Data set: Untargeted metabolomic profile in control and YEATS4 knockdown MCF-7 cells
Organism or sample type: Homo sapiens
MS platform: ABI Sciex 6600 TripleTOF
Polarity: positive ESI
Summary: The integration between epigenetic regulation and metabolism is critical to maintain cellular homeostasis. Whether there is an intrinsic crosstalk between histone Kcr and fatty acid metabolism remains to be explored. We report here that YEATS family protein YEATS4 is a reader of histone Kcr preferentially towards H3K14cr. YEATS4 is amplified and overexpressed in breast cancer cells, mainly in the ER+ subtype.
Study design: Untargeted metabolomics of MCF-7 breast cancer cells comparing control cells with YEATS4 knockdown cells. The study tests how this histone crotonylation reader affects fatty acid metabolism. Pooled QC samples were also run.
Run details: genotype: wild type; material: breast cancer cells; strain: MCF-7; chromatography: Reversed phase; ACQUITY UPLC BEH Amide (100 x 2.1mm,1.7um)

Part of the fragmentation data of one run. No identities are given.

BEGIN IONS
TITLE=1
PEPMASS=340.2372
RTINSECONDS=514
60.0805 54
71.0760 54
86.0975 443
104.1093 54
142.0862 81
184.0812 54
218.9284 81
262.9544 999
280.9622 136
298.9950 54
322.0320 204
340.2337 147
END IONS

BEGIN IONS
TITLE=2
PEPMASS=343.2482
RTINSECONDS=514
46.0653 205
58.0672 638
60.0838 205
70.0666 872
84.0817 307
97.0298 205
100.0781 858
119.9334 102
128.0749 999
129.1028 205
136.9307 205
156.0689 205
168.0974 205
169.1358 307
172.9496 205
183.1196 205
215.1438 409
240.2491 205
END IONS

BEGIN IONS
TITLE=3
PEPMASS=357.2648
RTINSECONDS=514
70.0654 123
72.0831 206
84.0817 154
101.1085 20
124.0810 103
129.1044 32
142.0896 183
152.0742 68
168.0938 22
170.0894 50
173.1308 19
179.1231 28
207.1229 25
229.1638 186
242.1567 54
270.1959 24
298.1839 42
357.2655 999
END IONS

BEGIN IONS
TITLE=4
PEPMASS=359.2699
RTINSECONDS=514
70.0678 119
72.0819 402
84.0817 159
85.0872 119
124.0810 119
125.0048 79
131.1081 79
142.0912 198
143.0931 79
144.0951 79
152.0811 79
176.1282 119
184.0774 374
185.0855 198
229.1638 198
242.1546 119
357.2682 999
359.2659 746
END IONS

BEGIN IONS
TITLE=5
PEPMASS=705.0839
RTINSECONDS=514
70.0654 666
72.0807 666
102.0561 999
155.0802 333
160.0922 333
163.0038 333
184.0774 666
192.1572 333
201.1295 666
260.1157 666
261.1321 333
262.7767 333
264.9728 333
289.0811 333
292.0829 333
520.2651 666
523.5174 666
668.9413 666
END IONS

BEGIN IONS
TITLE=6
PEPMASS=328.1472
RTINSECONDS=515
57.0702 666
70.0314 269
72.0831 269
84.0495 269
98.9860 884
133.0852 269
138.0562 999
180.0743 269
184.1404 269
196.1776 359
198.0798 359
208.1375 589
209.1220 359
236.1347 359
246.1182 269
254.1507 679
257.0672 884
310.2162 448
END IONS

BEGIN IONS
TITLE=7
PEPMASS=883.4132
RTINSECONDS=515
70.0655 666
142.0913 666
258.9227 666
302.8005 666
320.0555 666
330.1812 666
339.0993 666
348.3881 666
369.0357 666
394.2217 666
457.9847 666
476.3153 666
492.2236 666
535.0991 666
538.9356 666
571.1009 666
586.1475 666
828.2917 999
END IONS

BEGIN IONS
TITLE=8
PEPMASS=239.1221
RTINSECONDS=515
45.0363 52
46.0663 66
56.0513 66
57.0713 52
70.0643 66
72.0831 150
84.0817 84
93.0703 52
95.0904 52
96.9966 52
98.9776 999
102.0576 52
118.9228 52
122.0869 66
136.9307 150
138.9659 84
178.1052 66
193.1131 202
END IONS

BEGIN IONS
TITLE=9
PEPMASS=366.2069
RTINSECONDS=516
46.0683 250
70.0644 250
71.0773 250
84.0444 375
86.1002 981
101.0634 250
112.1040 250
147.0934 250
170.0896 250
186.1312 250
187.1142 250
192.0289 250
218.0065 250
246.9437 250
262.9388 250
285.0954 250
288.9502 375
306.9577 999
END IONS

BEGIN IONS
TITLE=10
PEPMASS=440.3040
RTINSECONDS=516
84.0844 95
136.0672 95
147.1258 95
156.0884 95
162.0025 48
173.9289 48
177.8598 48
182.9449 95
206.0587 95
206.7572 95
208.0364 95
240.1362 95
320.9389 143
325.1598 95
362.8903 95
376.0998 95
422.1893 95
440.3091 999
END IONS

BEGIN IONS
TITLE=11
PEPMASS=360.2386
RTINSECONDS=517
70.0703 304
72.0820 304
74.0884 304
85.0316 456
88.0424 304
126.0616 304
129.1461 304
145.0569 304
156.0726 304
173.1051 456
185.0954 304
186.0871 999
214.9689 608
240.9296 304
254.1219 456
271.1559 304
272.1403 760
343.2140 608
END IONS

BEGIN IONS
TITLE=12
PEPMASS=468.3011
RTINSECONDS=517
71.9711 140
84.0844 140
89.0196 140
97.0327 140
121.0350 140
136.0672 999
139.8239 70
141.1582 70
145.9995 70
147.1190 70
149.1081 70
150.9863 70
151.1780 70
205.1458 140
295.9051 140
339.2473 140
348.0869 280
390.1032 140
END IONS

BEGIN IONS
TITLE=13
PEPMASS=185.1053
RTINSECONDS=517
45.0334 144
58.0661 542
60.0816 99
61.0858 86
67.0575 109
70.0666 356
71.0737 83
72.0807 298
80.9756 60
84.0830 443
85.0665 48
87.1006 999
98.0806 96
98.9859 629
105.1127 53
125.0033 858
126.0062 481
167.0732 75
END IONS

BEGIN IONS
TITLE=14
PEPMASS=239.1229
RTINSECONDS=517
58.0682 250
72.0795 375
84.0817 500
87.1019 500
98.9775 999
106.0253 125
107.0581 125
108.0492 250
117.0011 125
118.9274 250
121.0008 125
125.0033 500
126.0030 250
136.9340 250
166.1046 250
194.0516 250
216.0476 250
221.1424 250
END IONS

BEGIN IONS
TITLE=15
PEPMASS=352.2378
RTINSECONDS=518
45.0278 250
46.0654 500
71.0737 250
72.0294 250
74.0593 250
86.0975 250
89.0884 250
96.0466 250
115.0800 250
133.1420 250
136.9389 250
140.0482 250
143.1032 250
155.8460 250
188.2441 500
279.1043 500
299.1238 500
352.2415 999
END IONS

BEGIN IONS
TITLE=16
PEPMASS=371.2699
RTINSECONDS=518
41.0387 39
55.0541 39
57.0702 39
58.0640 39
70.0666 39
71.0867 59
72.0867 39
73.0480 39
83.0577 39
84.0830 180
85.0886 59
101.0605 245
111.0469 190
129.0581 235
136.0638 59
242.1568 59
243.1660 98
371.2717 999
END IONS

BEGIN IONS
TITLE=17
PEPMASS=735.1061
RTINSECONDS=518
47.9500 500
70.0666 500
169.0737 250
175.1225 250
180.8464 250
186.2287 250
189.0722 250
194.1436 250
212.1058 500
213.7628 250
223.1595 250
263.1505 250
360.1668 500
371.2744 500
413.1845 500
485.3289 999
552.0416 500
601.8653 500
END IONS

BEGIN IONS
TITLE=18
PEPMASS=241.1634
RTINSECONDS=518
98.9789 999
223.9875 44
END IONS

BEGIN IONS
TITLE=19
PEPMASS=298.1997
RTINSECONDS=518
136.0638 49
148.0903 70
165.0972 126
166.1027 257
178.1052 253
193.1150 999
194.0966 89
195.1318 85
239.1221 939
END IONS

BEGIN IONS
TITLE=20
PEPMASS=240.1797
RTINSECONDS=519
43.0203 400
45.0353 599
58.0650 599
72.0820 400
73.0312 799
84.0817 400
89.0619 599
96.0838 400
112.0801 599
118.9244 400
124.0435 400
134.0679 400
138.9659 999
149.0239 400
166.0557 400
178.0940 400
180.9845 599
240.1817 799
END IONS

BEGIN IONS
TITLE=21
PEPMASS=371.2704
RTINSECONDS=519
58.0661 56
70.0666 40
71.0867 24
84.0830 172
85.0847 53
101.0633 95
111.0439 157
129.0581 198
136.0671 24
139.0438 32
180.1158 24
208.1132 32
241.1606 24
242.1656 40
243.1683 93
260.1952 24
326.2145 32
371.2718 999
END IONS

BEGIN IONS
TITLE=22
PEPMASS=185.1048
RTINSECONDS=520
45.0344 57
56.0513 84
58.0661 999
60.0794 42
61.0858 95
67.0552 182
70.0655 382
72.0784 249
80.9756 68
84.0830 769
87.1019 904
98.0820 230
98.9860 564
105.1156 67
125.0033 612
126.0078 331
128.1067 62
167.0732 67
END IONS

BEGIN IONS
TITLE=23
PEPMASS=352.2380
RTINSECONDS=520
56.0513 162
58.0672 243
67.0552 162
84.0843 323
87.1006 404
98.9888 162
125.0002 243
126.0046 162
126.1056 81
127.0891 81
186.0198 162
195.1593 162
281.9667 162
300.0702 162
307.1840 162
316.7903 162
334.1898 162
352.2390 999
END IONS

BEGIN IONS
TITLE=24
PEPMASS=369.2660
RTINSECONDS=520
58.0650 29
84.0830 154
116.1105 19
126.0946 9
128.1099 20
144.1053 17
226.1634 9
241.1628 124
258.1905 13
296.2119 15
324.2022 14
369.2653 999
END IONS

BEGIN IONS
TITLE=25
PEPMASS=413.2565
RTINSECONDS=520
84.0817 69
241.1628 130
369.2625 999
END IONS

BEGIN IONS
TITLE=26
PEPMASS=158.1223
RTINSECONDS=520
44.0514 174
56.0513 130
70.0666 999
71.0689 130
72.0831 357
81.0502 130
82.0528 217
83.0641 807
84.0830 344
85.0691 217
93.0472 397
94.0504 130
95.0630 174
98.0972 130
98.9817 174
110.0731 999
111.0780 217
112.0874 295
END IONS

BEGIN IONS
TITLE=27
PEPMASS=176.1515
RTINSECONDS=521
60.0576 137
61.0539 42
70.0666 812
71.0701 999
73.0865 47
84.0830 112
85.0860 84
131.1049 49
END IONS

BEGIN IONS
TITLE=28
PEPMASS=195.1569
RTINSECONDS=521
42.9291 400
45.0334 599
70.0690 799
71.0677 999
89.0619 200
92.9754 200
107.0683 200
107.8842 200
108.0565 200
108.9568 200
114.0436 200
116.9859 200
118.0371 200
118.9258 400
119.0331 200
123.0952 400
127.9795 400
180.1761 400
END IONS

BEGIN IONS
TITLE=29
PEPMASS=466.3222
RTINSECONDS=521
84.0842 666
129.0788 333
132.8810 333
135.0836 666
136.0621 333
139.0338 333
143.1402 333
145.9059 333
146.8615 333
146.9893 333
223.1385 999
312.9324 999
320.0076 666
323.1806 666
345.0254 666
368.0428 666
369.2705 666
389.0514 666
END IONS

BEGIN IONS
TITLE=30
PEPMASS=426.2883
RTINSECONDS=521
84.0804 59
97.0312 119
122.0729 88
123.0765 86
136.0654 999
426.2875 453
END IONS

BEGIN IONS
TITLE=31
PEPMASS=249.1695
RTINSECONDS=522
55.9441 500
58.0640 500
59.0480 500
64.0032 500
64.9533 500
67.0265 500
70.0679 500
71.9961 500
78.0943 500
83.0501 500
84.0843 999
84.9914 500
87.0482 500
95.0809 500
98.1015 500
100.0079 500
103.0424 500
240.1775 999
END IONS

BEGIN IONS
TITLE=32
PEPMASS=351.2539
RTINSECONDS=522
43.0212 363
111.0499 182
114.0196 182
123.0532 363
127.0528 182
129.1029 182
134.9987 363
136.0688 363
137.0690 363
139.0472 182
142.8765 182
144.9349 182
146.0775 182
149.1321 182
232.1372 363
294.1139 363
315.1717 363
333.1785 999
END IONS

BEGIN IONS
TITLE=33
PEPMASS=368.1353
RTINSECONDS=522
86.1028 500
101.0662 500
126.0394 250
130.9522 250
131.1437 250
133.0950 250
135.0886 250
138.0629 250
139.0787 250
142.1433 250
166.1645 500
176.1489 999
182.0885 500
184.0852 500
185.0857 500
245.1668 500
333.1836 749
356.1908 500
END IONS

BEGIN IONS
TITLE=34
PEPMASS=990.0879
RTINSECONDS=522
226.8171 999
415.7971 999
472.3977 500
481.2388 500
484.7165 500
490.3299 500
491.9682 999
493.0161 500
494.1370 500
496.0414 500
499.4684 500
503.5567 500
574.6600 999
610.3043 999
795.1883 999
915.8671 999
933.2849 999
990.1013 999
END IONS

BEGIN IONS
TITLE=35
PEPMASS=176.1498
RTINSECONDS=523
60.0555 195
70.0667 920
71.0702 999
84.0856 52
85.0860 87
117.0772 70
131.1034 65
END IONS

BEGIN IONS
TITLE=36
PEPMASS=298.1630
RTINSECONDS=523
136.0671 73
165.0937 109
166.1029 328
178.0997 268
193.1151 999
194.0968 96
195.1300 86
239.1223 997
END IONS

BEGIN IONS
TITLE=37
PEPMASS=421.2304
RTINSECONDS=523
84.0805 285
109.0801 285
122.0699 285
123.0626 285
138.0381 285
143.9401 143
153.0690 143
154.9964 143
155.1889 143
156.0760 143
166.1065 285
184.0757 285
193.1190 714
231.1469 285
239.1223 999
332.8348 285
377.2397 428
421.2367 285
END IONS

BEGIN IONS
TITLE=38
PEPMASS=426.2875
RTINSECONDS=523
84.0817 56
97.0340 93
119.0363 56
123.0797 56
136.0671 999
276.1564 56
426.2850 613
END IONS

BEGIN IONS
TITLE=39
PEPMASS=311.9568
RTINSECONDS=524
46.0654 323
110.0777 999
128.0497 169
129.0551 169
131.8723 169
133.0368 323
136.0444 169
138.8304 169
141.9944 169
144.9910 169
149.0310 323
150.1052 169
155.0701 323
198.9197 323
216.9413 323
217.1277 323
230.1035 323
232.1118 323
END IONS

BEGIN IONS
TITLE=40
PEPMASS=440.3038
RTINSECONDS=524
97.0314 204
99.0980 204
130.0533 310
143.0833 204
157.0610 107
157.8139 107
164.8593 107
165.9401 107
167.8173 107
169.0868 107
173.0941 107
174.1441 107
175.0987 107
176.2181 204
179.7994 107
320.9543 204
381.2332 310
440.3094 999
END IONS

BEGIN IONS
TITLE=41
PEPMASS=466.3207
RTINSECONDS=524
70.0656 47
74.0848 47
115.0893 47
150.0123 25
152.0260 25
152.1959 25
165.1608 25
169.8241 25
172.9869 25
200.9486 47
213.1309 47
223.1432 72
343.0294 47
351.2433 47
368.0327 47
369.2713 47
406.0263 47
466.3271 999
END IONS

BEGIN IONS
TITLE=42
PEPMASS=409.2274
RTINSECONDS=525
72.0831 595
84.0855 437
98.0986 115
101.1099 115
112.1142 246
129.1395 650
130.0723 115
132.0835 115
146.1708 617
180.1025 153
184.0507 153
202.0633 257
208.1030 153
218.1078 153
289.1839 999
301.2300 153
347.2269 153
409.2289 295
END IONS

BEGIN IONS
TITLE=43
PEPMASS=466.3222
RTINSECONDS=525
46.0644 35
70.0678 52
84.0855 52
86.0975 35
113.0656 35
136.0670 52
186.9025 35
200.9302 35
215.8287 35
223.1427 52
289.1696 35
292.1790 35
321.8833 35
329.3363 35
351.2584 52
368.0266 52
369.2570 52
466.3231 999
END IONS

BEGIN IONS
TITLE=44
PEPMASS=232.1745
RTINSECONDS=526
41.0414 215
43.0184 137
46.0682 215
55.0176 137
58.0661 137
61.0715 137
61.9621 137
70.0643 215
71.0713 137
72.0831 999
81.0730 215
84.0817 274
84.8722 137
85.0302 842
88.0818 137
93.0160 137
95.0904 137
100.0767 411
END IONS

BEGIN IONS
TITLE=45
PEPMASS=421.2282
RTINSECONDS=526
72.0808 104
103.0596 66
109.1037 66
110.0983 66
112.0563 170
130.0740 490
231.1427 264
282.8550 104
288.1456 104
289.1341 415
300.8549 104
306.1653 104
332.1507 104
356.2148 104
360.2099 170
376.2687 170
377.2371 999
403.2216 132
END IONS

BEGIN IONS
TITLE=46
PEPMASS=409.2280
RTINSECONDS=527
72.0820 796
84.0831 477
98.0988 93
112.1144 187
128.0591 177
129.1397 374
146.1676 860
184.0509 264
185.1240 106
202.0596 303
215.0925 145
218.1060 171
226.1171 126
272.1541 110
289.1819 999
301.2377 93
347.2299 213
409.2237 280
END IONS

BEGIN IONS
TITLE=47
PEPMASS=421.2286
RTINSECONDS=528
70.0667 99
72.0808 99
84.0843 99
130.0708 405
149.0308 99
231.1425 288
256.9771 99
271.1209 99
282.8501 99
288.1502 126
289.1387 315
302.2189 126
304.8755 99
306.1701 99
315.1142 126
360.2124 360
377.2287 999
421.2280 189
END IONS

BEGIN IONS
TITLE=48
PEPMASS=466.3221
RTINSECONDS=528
58.0651 11
70.0678 17
72.0832 11
84.0830 54
104.1123 11
126.0946 11
133.9459 11
146.9928 11
148.1434 11
174.0474 11
200.9383 17
223.1429 42
240.1774 21
345.0256 21
351.2533 50
368.0430 27
369.2627 45
466.3234 999
END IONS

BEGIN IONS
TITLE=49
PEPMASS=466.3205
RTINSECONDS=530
58.0640 8
70.0655 8
71.0879 8
72.0140 8
84.0817 25
88.8790 8
109.0787 8
122.0264 8
135.0820 8
136.0671 12
206.0605 12
223.1471 19
240.1840 12
267.1761 12
345.0283 12
351.2481 40
369.2627 51
466.3205 999
END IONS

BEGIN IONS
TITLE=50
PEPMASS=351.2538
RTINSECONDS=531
84.0457 67
88.0885 67
97.0313 67
123.0579 221
126.0947 67
136.0705 67
136.9358 67
137.0707 67
138.0316 67
148.0939 106
149.0944 106
216.9101 106
248.1089 106
270.9129 106
277.1125 106
310.2165 106
315.1668 211
333.1786 999
END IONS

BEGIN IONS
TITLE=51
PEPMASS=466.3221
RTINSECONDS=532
46.0663 7
58.0661 7
61.9002 7
70.0643 13
73.0480 7
84.0830 46
126.0929 10
174.0455 10
179.1138 10
223.1427 25
240.1751 17
343.0235 10
345.0385 13
351.2584 37
368.0266 13
369.2678 46
433.1103 10
466.3201 999
END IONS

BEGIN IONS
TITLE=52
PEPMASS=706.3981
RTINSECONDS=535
70.0644 333
86.0963 333
153.0326 212
154.0531 212
161.8434 212
173.8307 212
182.1815 212
183.1522 212
189.9624 212
190.1484 212
226.2525 212
241.7877 212
255.0188 212
287.9644 212
303.8582 212
313.3308 212
534.7357 333
706.4008 999
END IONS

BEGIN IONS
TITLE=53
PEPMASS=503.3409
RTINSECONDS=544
60.0457 219
82.9989 219
97.0299 343
100.0839 437
102.0619 219
110.8546 219
114.9806 219
125.9274 219
147.0644 219
169.1031 219
188.7807 219
227.0712 219
228.1823 437
243.0808 219
280.9225 219
297.0181 219
354.0828 999
375.2499 343
END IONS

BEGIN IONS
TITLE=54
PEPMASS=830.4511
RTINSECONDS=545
101.0733 125
112.1099 125
173.1347 125
212.9009 125
241.1281 125
252.1452 125
337.9231 125
339.3248 125
343.0447 125
347.1592 125
349.2047 125
356.1830 125
361.2990 125
423.6921 125
444.1540 125
507.9373 196
822.6718 196
830.4456 999
END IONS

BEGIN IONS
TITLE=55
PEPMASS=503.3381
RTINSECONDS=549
51.9248 7
58.0673 14
100.0770 77
117.1063 14
161.1327 7
166.0777 7
169.1051 32
228.1783 67
246.1892 11
290.1796 14
298.1530 14
354.0752 17
357.2212 11
375.2366 89
420.6923 11
430.2905 14
444.2552 14
503.3366 999
END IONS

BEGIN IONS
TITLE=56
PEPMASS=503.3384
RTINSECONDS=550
54.0030 6
55.0104 6
58.0673 6
60.0839 6
67.0531 6
97.0314 9
100.0784 56
117.1032 17
136.0673 9
169.1015 55
228.1825 40
290.1820 12
298.1530 9
354.0752 9
357.2212 12
375.2339 91
444.2671 12
503.3430 999
END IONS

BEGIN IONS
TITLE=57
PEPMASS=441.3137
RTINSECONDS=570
180.1048 343
184.8948 343
185.8055 343
189.8657 343
191.1382 343
192.8674 343
193.1075 343
225.1336 655
231.9619 343
234.2879 343
234.9208 343
236.9197 343
237.9591 343
273.1266 999
310.9201 655
332.0153 655
427.0984 655
435.9381 655
END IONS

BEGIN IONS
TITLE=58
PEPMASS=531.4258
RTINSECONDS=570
73.0278 396
105.0048 999
112.1026 396
184.0835 396
184.9846 207
188.9354 207
214.7733 207
215.2081 207
218.2681 207
218.8748 207
221.1721 207
224.1562 207
225.7540 207
225.9736 207
229.0069 207
401.2180 396
455.3577 396
519.0936 396
END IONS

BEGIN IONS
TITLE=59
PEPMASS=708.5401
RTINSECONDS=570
551.3495 79
607.4302 332
663.4726 999
708.5432 234
END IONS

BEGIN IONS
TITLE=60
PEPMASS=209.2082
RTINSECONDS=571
54.0360 212
57.0724 212
84.0844 212
91.0559 323
107.0656 111
107.8712 111
123.0689 323
126.0569 212
133.0984 212
135.0642 212
138.1176 323
149.0996 212
153.1475 212
166.1230 212
179.1235 212
192.1401 212
193.1525 535
194.1518 999
END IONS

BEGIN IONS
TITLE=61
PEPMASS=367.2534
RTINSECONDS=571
59.9609 41
84.0818 62
97.0646 41
124.9312 41
149.0224 41
167.0771 62
176.1491 999
184.0759 41
190.0962 113
220.1554 41
229.1430 82
244.1646 689
262.1807 82
280.9157 41
308.2051 62
317.3138 41
336.8005 41
339.7006 41
END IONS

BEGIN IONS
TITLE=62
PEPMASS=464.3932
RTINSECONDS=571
46.0674 882
57.0735 350
71.0857 533
73.0482 533
74.0993 350
85.1043 350
149.0276 533
168.8566 350
169.1380 350
171.8539 350
213.8660 350
223.0718 350
244.1581 350
277.8431 350
341.0359 350
342.0358 533
343.0346 999
431.1042 533
END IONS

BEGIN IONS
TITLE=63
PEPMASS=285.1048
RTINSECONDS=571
40.9038 144
45.0429 75
46.0682 75
46.9375 75
47.9607 75
98.0625 144
101.0633 144
110.0790 144
122.8770 144
223.9917 287
236.8457 144
239.0722 144
241.0755 287
250.9948 144
253.0854 287
267.0909 144
268.1002 999
285.1070 287
END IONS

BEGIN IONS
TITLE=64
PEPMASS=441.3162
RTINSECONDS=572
122.0714 999
161.0343 523
163.1312 523
168.8125 523
169.1395 523
208.0807 999
225.0931 999
241.0886 999
273.1192 999
286.9609 999
290.8641 999
308.0985 999
309.1404 999
313.6962 999
315.1715 999
361.0984 999
369.9785 999
373.4440 999
END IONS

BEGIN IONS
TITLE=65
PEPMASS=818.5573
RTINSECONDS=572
110.0760 209
156.0795 999
252.2744 137
281.0730 137
301.9916 137
315.9604 72
316.1053 72
318.8623 72
330.7943 72
378.0069 137
427.2225 137
460.4422 137
517.8927 137
525.6163 137
624.2881 137
740.7153 137
804.6518 137
818.5646 137
END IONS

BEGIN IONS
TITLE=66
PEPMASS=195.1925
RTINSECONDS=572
44.9853 132
55.8904 132
77.0471 132
83.0629 132
92.9198 132
95.0603 132
108.8850 132
111.0528 132
113.9971 132
123.0079 132
135.8229 132
138.1289 132
148.1451 132
149.0874 132
163.0505 132
179.1571 132
180.9429 132
195.1927 999
END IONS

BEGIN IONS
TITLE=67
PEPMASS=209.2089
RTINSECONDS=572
43.0553 250
67.9501 250
82.0566 250
95.0617 250
107.0857 250
108.0507 250
110.0760 250
123.0641 250
124.0983 250
136.0851 500
138.0909 250
153.1402 500
165.0828 250
171.0953 250
179.1288 250
193.1482 999
194.1652 500
195.1338 500
END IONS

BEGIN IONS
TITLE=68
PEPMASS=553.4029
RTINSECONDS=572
95.9158 333
112.0176 333
117.1136 333
134.1070 333
135.9720 333
206.0665 333
209.1627 333
234.7675 333
241.1191 333
248.7799 333
251.8550 333
297.2674 333
301.8231 333
313.2060 999
317.8818 333
333.9329 333
372.2798 333
494.8680 666
END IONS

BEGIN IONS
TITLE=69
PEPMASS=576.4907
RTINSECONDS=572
47.9266 500
62.0617 500
97.1032 500
103.9918 500
118.0463 500
126.9577 500
148.9759 500
161.8253 500
191.0154 500
240.8748 500
242.8922 500
261.0528 500
285.7694 500
345.2239 999
345.9372 500
346.8160 500
366.1230 999
531.4156 999
END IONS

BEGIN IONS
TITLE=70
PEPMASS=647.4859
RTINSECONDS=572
73.0084 53
113.8546 53
131.8785 53
177.0920 53
242.8221 53
245.2393 53
252.2387 53
278.0020 53
329.2625 53
362.3840 53
365.7278 53
373.0205 53
413.7418 105
420.0028 53
441.2971 53
448.9975 53
449.8317 53
647.4926 999
END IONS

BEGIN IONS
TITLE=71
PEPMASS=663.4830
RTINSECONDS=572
57.0702 53
63.9447 53
76.9485 53
87.1046 53
91.1241 53
101.9554 53
129.0485 53
136.0654 106
140.8176 53
157.0695 53
232.0835 159
428.0653 106
495.2776 265
524.0708 159
551.3552 460
607.4188 999
647.4891 212
663.4787 818
END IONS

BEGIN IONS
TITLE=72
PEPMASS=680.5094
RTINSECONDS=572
495.2996 95
551.3453 200
607.4188 618
663.4932 999
END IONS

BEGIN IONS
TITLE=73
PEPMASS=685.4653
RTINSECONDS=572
145.1735 121
208.0422 121
220.7581 121
223.9076 121
250.1072 121
269.3373 121
272.2119 121
281.0471 121
297.7182 121
302.9350 121
324.2174 121
337.2463 121
341.0379 121
429.1011 242
430.1002 242
551.3618 242
607.4153 363
663.4824 999
END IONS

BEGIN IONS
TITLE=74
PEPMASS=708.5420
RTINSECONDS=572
551.3552 64
607.4119 249
663.4824 999
708.5381 181
END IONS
